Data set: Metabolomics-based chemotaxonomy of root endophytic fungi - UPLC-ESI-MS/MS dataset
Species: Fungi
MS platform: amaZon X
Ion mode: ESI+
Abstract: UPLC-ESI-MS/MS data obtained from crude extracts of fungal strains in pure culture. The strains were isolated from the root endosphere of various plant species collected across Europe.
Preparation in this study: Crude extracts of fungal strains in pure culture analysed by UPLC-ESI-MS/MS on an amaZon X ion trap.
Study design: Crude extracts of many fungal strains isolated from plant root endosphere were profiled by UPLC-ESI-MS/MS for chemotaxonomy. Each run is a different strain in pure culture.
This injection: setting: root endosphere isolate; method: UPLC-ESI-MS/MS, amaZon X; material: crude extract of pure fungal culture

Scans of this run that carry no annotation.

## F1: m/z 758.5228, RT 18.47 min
505.288 / 213; 659.740 / 371; 664.304 / 993; 664.463 / 304; 665.357 / 1000; 666.376 / 240; 698.900 / 305; 704.530 / 238; 710.304 / 491; 710.893 / 263; 711.942 / 242; 712.378 / 275; 719.698 / 261; 723.597 / 239; 729.092 / 222; 735.635 / 394; 737.912 / 323; 739.570 / 251

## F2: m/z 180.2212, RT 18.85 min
137.887 / 40; 147.988 / 213; 153.108 / 133; 158.850 / 184; 159.984 / 1000; 160.905 / 172; 161.803 / 62; 164.991 / 60; 166.084 / 61; 177.898 / 199

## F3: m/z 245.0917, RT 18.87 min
120.071 / 198; 135.010 / 308; 170.999 / 96; 171.979 / 53; 172.994 / 1000; 186.217 / 108; 200.215 / 36; 200.917 / 37; 201.974 / 85; 203.948 / 38; 215.041 / 90; 217.228 / 166; 219.986 / 51; 220.793 / 54; 221.940 / 73; 224.241 / 35; 229.061 / 36; 232.874 / 44

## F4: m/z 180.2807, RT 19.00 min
120.031 / 128; 123.040 / 35; 138.959 / 40; 147.995 / 45; 153.047 / 127; 158.846 / 104; 159.933 / 1000; 160.961 / 200; 172.147 / 37

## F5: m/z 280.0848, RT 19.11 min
120.032 / 28; 148.056 / 32; 150.005 / 25; 153.008 / 134; 154.040 / 22; 180.028 / 1000; 181.020 / 83; 182.066 / 108; 230.069 / 25; 249.090 / 36; 252.150 / 39

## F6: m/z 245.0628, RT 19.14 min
110.084 / 208; 120.079 / 986; 130.146 / 158; 134.971 / 250; 145.084 / 132; 170.147 / 125; 172.053 / 326; 172.992 / 1000; 185.991 / 275; 188.991 / 157; 200.169 / 113; 203.019 / 117; 215.035 / 287; 217.051 / 706; 219.928 / 114; 223.209 / 264; 243.122 / 144; 245.060 / 180

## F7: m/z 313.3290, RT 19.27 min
109.120 / 1000; 111.111 / 315; 124.044 / 682; 149.084 / 201; 150.929 / 229; 163.193 / 243; 171.053 / 523; 172.022 / 296; 198.959 / 347; 219.078 / 259; 220.224 / 240; 255.147 / 190; 257.259 / 864; 272.028 / 386; 279.938 / 234; 285.147 / 206; 289.767 / 458; 295.218 / 395

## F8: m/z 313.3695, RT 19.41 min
109.149 / 351; 153.116 / 255; 173.084 / 372; 237.178 / 290; 239.185 / 335; 240.303 / 172; 255.148 / 361; 257.169 / 543; 266.272 / 329; 267.053 / 304; 270.178 / 353; 285.928 / 236; 289.866 / 249; 294.053 / 315; 294.897 / 373; 297.116 / 195; 309.713 / 639; 311.778 / 1000
